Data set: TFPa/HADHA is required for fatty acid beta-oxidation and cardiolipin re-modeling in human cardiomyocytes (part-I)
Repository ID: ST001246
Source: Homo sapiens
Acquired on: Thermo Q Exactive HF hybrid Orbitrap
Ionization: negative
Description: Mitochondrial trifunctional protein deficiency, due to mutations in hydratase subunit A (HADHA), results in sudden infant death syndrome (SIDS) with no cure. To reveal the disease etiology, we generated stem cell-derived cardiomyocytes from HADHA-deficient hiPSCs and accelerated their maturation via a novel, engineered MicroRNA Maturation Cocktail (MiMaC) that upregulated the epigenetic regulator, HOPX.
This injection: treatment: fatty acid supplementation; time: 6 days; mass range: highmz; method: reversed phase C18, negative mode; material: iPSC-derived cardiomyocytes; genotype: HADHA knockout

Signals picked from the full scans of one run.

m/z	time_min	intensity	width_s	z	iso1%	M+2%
1574.131	5.48	9.7e4	6	1	82	-
1712.204	5.48	9.1e4	4	1	95	-
1382.118	5.48	6.1e4	3	1	74	39
1722.188	5.48	3.5e4	3	1	156	69
1494.079	5.48	3.4e4	2	-	-	-
1685.174	5.48	2.8e4	3	-	-	-
1499.154	5.48	2.2e4	3	-	-	-
1690.188	5.48	1.8e4	2	1	68	-
1698.188	5.48	1.0e5	5	1	91	-
1971.322	5.49	1.9e4	4	-	-	-
1563.202	5.49	1.8e4	3	-	-	-
1368.102	5.49	2.4e4	3	1	80	52
1659.162	5.49	2.1e4	4	-	-	-
1557.159	5.49	1.9e4	2	-	-	-
1714.210	5.50	5.1e4	5	1	70	31
1684.179	5.50	2.5e4	5	-	-	-
1626.168	5.50	1.0e5	5	1	90	-
1608.169	5.50	9.0e4	3	-	-	-
1700.195	5.50	6.3e4	5	-	-	-
1609.150	5.50	5.6e4	5	1	45	-
1673.178	5.50	5.3e4	6	-	-	-
1624.158	5.50	4.6e4	5	1	94	-
1599.139	5.50	3.6e4	5	-	-	-
1454.139	5.50	3.4e4	2	-	-	-
1275.829	5.50	3.1e4	3	1	80	43
1379.989	5.50	2.6e4	5	-	-	-
1597.120	5.50	2.4e4	5	-	-	-
1649.152	5.50	2.4e4	2	-	-	-
1408.041	5.50	2.3e4	2	1	96	-
1521.153	5.50	2.1e4	2	-	-	-
1466.049	5.51	7.0e4	3	1	103	-
1496.133	5.51	4.3e4	1	-	-	-
1449.138	5.51	4.2e4	3	-	-	-
1464.037	5.51	2.8e4	1	-	-	-
1594.105	5.51	2.7e4	2	1	60	-
1689.186	5.51	2.2e4	3	-	-	-
1480.109	5.51	2.2e4	2	-	-	-
1568.112	5.51	1.9e4	3	1	63	-
1473.116	5.51	1.7e4	3	-	-	-
1596.113	5.52	2.3e4	4	-	-	-
1566.116	5.52	2.1e4	3	1	106	-
1452.130	5.52	1.2e5	3	1	91	-
1249.814	5.52	8.0e4	3	1	81	29
1570.101	5.52	7.1e4	3	1	84	38
1572.214	5.52	3.7e4	3	1	109	-
1599.163	5.52	3.1e4	2	-	-	-
1363.060	5.52	3.0e4	3	1	85	47
1701.192	5.52	2.3e4	5	-	-	-
1329.926	5.52	2.2e4	3	1	94	78
1464.129	5.53	8.4e4	2	1	82	32
1612.193	5.53	5.6e4	3	1	92	-
1638.210	5.53	4.4e4	4	1	109	-
1463.073	5.53	3.7e4	4	-	-	-
1498.122	5.53	3.5e4	2	1	72	-
1490.055	5.53	3.0e4	3	-	-	-
1440.037	5.53	1.6e4	3	-	-	-
1658.227	5.54	6.3e4	3	1	42	-
1531.144	5.54	5.7e4	2	-	-	-
1562.145	5.55	7.4e4	2	-	-	-
1543.094	5.55	3.6e4	6	-	-	-
1644.212	5.55	3.1e4	3	1	40	-
1660.153	5.55	2.7e4	6	1	99	-
1280.056	5.56	9.1e4	3	1	87	38
1609.129	5.56	6.0e4	7	-	-	-
1516.070	5.56	5.9e4	5	-	-	-
1620.110	5.56	5.1e4	3	1	113	72
1300.056	5.56	2.5e4	2	1	80	46
1552.368	5.56	2.0e4	3	1	103	-
1214.762	5.56	2.0e4	3	-	-	-
1710.117	5.56	1.8e4	3	1	102	-
1212.754	5.56	1.0e5	15	-	-	-
1342.829	5.56	7.6e4	4	1	47	22
1480.073	5.56	5.8e4	4	1	108	59
1470.140	5.56	3.1e4	2	1	101	53
1441.027	5.56	2.9e4	3	-	-	-
1328.818	5.56	1.8e4	4	-	-	-
1267.864	5.57	2.0e4	3	-	-	-
1531.099	5.57	9.8e4	3	-	-	-
1265.854	5.57	4.2e4	4	-	-	-
1314.071	5.58	2.4e4	4	1	95	-
1337.892	5.58	2.3e4	3	1	80	57
1307.819	5.58	1.1e5	5	1	81	35
1533.851	5.58	6.7e4	4	1	96	-
1380.940	5.58	4.7e4	3	1	56	-
1290.878	5.58	3.2e4	4	1	105	-
1303.066	5.58	2.8e4	3	-	-	-
1416.085	5.58	2.0e4	3	-	-	-
1341.825	5.58	1.1e5	4	-	-	-
1413.078	5.58	1.0e5	4	1	96	-
1541.140	5.58	4.2e4	4	-	-	-
1491.050	5.58	3.4e4	6	-	-	-
1534.384	5.58	2.5e4	3	1	97	-
1534.318	5.59	6.8e4	3	1	84	-
1367.841	5.59	6.6e4	4	1	81	39
1283.807	5.59	6.0e4	5	1	33	-
1327.809	5.59	2.4e4	4	-	-	-
1639.074	5.59	2.1e4	4	-	-	-
1266.859	5.59	4.5e4	4	-	-	-
1610.136	5.60	8.3e4	7	1	72	-
1540.124	5.60	6.7e4	4	-	-	-
1379.931	5.60	5.2e4	3	-	-	-
1356.082	5.60	4.9e4	3	1	122	-
1632.051	5.60	3.9e4	4	1	124	-
1390.078	5.60	2.8e4	6	1	51	-
1443.036	5.60	1.7e4	1	-	-	-
1662.155	5.60	1.7e4	3	-	-	-
1415.087	5.60	5.8e4	4	-	-	-
1292.882	5.60	1.8e4	2	-	-	-
1548.096	5.61	3.2e4	3	1	101	-
1510.861	5.61	2.0e4	2	-	-	-
1595.214	5.61	2.7e4	2	1	93	55
1582.079	5.61	1.2e5	3	-	-	-
1515.112	5.61	5.8e4	5	-	-	-
1566.105	5.61	5.5e4	3	-	-	-
1389.076	5.62	2.7e4	7	-	-	-
1640.074	5.62	1.6e4	3	-	-	-
1583.086	5.62	1.2e5	3	-	-	-
1614.065	5.62	1.7e4	2	1	110	-
1613.147	5.62	1.6e4	3	-	-	-
1608.125	5.63	6.6e4	7	-	-	-
1434.091	5.63	2.7e4	2	1	76	52
1490.113	5.63	5.6e4	3	1	49	-
1546.098	5.63	5.2e4	2	1	31	-
1567.104	5.63	5.1e4	4	-	-	-
1612.144	5.63	3.4e4	5	-	-	-
1607.103	5.63	2.8e4	4	-	-	-
1596.126	5.63	2.6e4	3	1	71	-
1572.205	5.63	1.8e4	3	-	-	-
1483.056	5.63	1.7e4	3	-	-	-
1550.109	5.64	2.5e4	3	-	-	-
1566.083	5.65	3.6e4	1	-	-	-
1456.077	5.65	1.7e4	3	1	90	58
1540.068	5.65	1.2e5	3	1	97	93
1498.116	5.65	9.4e4	2	1	35	-
1393.857	5.65	8.7e4	4	1	79	34
1568.122	5.65	8.3e4	6	1	89	-
1548.181	5.65	5.6e4	6	1	38	-
1618.137	5.65	3.1e4	6	-	-	-
1620.149	5.65	3.0e4	3	-	-	-
1601.060	5.65	2.7e4	3	1	47	36
1442.079	5.65	2.7e4	4	1	83	-
1379.840	5.65	2.6e4	3	1	85	41
1369.813	5.65	2.1e4	2	1	75	74
1612.165	5.65	1.8e4	2	1	80	-
1280.828	5.65	1.8e4	4	-	-	-
1599.076	5.65	1.7e4	2	-	-	-
1576.129	5.66	5.8e4	3	1	103	-
1491.054	5.66	5.1e4	4	-	-	-
1592.134	5.66	5.0e4	4	1	105	109
1571.124	5.66	3.9e4	4	-	-	-
1606.089	5.66	2.9e4	3	-	-	-
1336.847	5.67	2.4e4	4	-	-	-
1515.090	5.67	2.1e4	1	-	-	-
1606.069	5.67	2.1e4	2	-	-	-
1600.056	5.67	2.9e4	5	-	-	-
1548.071	5.67	2.8e4	3	1	99	-
1490.062	5.68	4.9e4	4	-	-	-
1547.163	5.68	1.1e5	7	-	-	-
1397.083	5.68	7.6e4	4	1	99	48
1249.866	5.68	3.7e4	4	1	74	-
1363.949	5.68	2.9e4	5	1	106	73
1279.825	5.68	2.7e4	4	-	-	-
1501.868	5.68	2.5e4	2	-	-	-
1502.321	5.68	2.0e4	4	-	-	-
1321.897	5.68	1.6e4	2	1	102	-
1303.066	5.69	5.1e4	3	-	-	-
1311.071	5.69	4.7e4	3	1	96	-
1371.064	5.69	1.9e4	4	-	-	-
1498.066	5.69	1.1e5	4	-	-	-
1464.133	5.70	1.2e5	3	1	31	-
1508.162	5.70	2.1e4	3	1	102	-
1304.068	5.70	4.3e4	3	1	116	-
1593.122	5.70	2.4e4	2	-	-	-
1481.085	5.70	2.2e4	4	-	-	-
1586.168	5.70	3.9e4	7	1	104	-
1499.061	5.71	1.3e5	4	-	-	-
1614.211	5.71	4.5e4	4	1	103	-
1237.765	5.71	4.4e4	9	1	77	-
1619.142	5.71	2.8e4	6	1	113	-
1274.885	5.71	2.0e4	2	1	90	-
1575.193	5.71	2.0e4	1	-	-	-
1637.160	5.71	1.9e4	4	1	72	-
1372.070	5.71	1.8e4	4	1	68	-
1473.052	5.71	1.7e4	3	-	-	-
1644.148	5.71	6.8e4	4	1	101	69
1572.182	5.71	5.7e4	4	1	100	-
1484.165	5.71	2.8e4	2	1	143	-
1664.227	5.71	2.5e4	3	1	111	76
1482.088	5.71	1.9e4	3	-	-	-
1621.117	5.71	2.5e4	3	-	-	-
1630.140	5.71	2.4e4	3	1	104	68
1600.187	5.71	2.1e4	5	1	122	-
1570.137	5.72	6.5e4	10	1	99	-
1630.191	5.72	2.1e4	5	1	91	-
1475.146	5.72	1.7e4	2	-	-	-
1567.176	5.72	2.6e4	1	-	-	-
1489.141	5.72	1.0e5	7	1	45	12
1576.201	5.72	7.0e4	3	1	93	-
1622.116	5.72	1.8e4	5	-	-	-
1682.234	5.73	7.7e4	3	1	112	-
